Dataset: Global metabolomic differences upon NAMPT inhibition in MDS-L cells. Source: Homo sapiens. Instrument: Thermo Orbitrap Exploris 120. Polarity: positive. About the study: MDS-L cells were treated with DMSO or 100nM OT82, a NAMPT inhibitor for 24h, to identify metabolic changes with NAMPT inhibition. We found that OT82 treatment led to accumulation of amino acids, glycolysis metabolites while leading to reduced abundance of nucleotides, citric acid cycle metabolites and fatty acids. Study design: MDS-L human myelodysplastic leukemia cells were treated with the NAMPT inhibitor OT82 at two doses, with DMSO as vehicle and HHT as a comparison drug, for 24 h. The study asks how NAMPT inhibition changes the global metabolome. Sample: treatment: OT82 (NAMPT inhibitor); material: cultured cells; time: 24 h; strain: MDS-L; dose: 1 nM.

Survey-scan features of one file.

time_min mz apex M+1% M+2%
2.42 484.385 1.3e5 25 -
2.42 489.340 6.5e4 - -
2.42 66.034 3.2e4 - -
2.43 279.159 2.4e5 15 -
2.43 87.092 2.3e5 - -
2.43 128.118 2.2e5 - -
2.43 163.098 1.7e5 - -
2.43 126.103 1.4e5 - -
2.43 149.023 1.0e5 - -
2.43 179.093 1.0e5 - -
2.43 112.087 7.8e4 - -
2.43 160.074 5.7e4 - -
2.43 161.082 4.4e4 - -
2.43 90.008 3.9e4 - -
2.43 202.109 3.9e4 - -
2.43 138.103 3.3e4 - -
2.43 110.071 1.2e5 - -
2.43 95.061 1.0e5 - -
2.43 108.068 7.4e4 - -
2.43 176.106 5.5e4 - -
2.43 70.065 5.5e4 - -
2.43 101.035 4.7e4 - -
2.43 205.086 4.1e4 - -
2.43 179.064 3.4e4 - -
2.43 440.358 1.1e5 - -
2.43 110.519 6.7e4 - -
2.43 291.229 5.5e4 - -
2.44 401.287 1.9e5 - -
2.44 396.333 1.3e5 - -
2.44 258.243 1.2e5 - -
2.44 162.907 1.1e5 - -
2.44 67.042 8.7e4 - -
2.44 128.904 6.9e4 - -
2.44 469.099 6.5e4 - -
2.44 90.216 3.9e4 - -
2.44 102.092 3.8e4 - -
2.44 357.262 2.6e5 23 -
2.44 352.306 1.0e5 - -
2.44 80.948 9.3e4 - -
2.44 335.280 5.2e4 - -
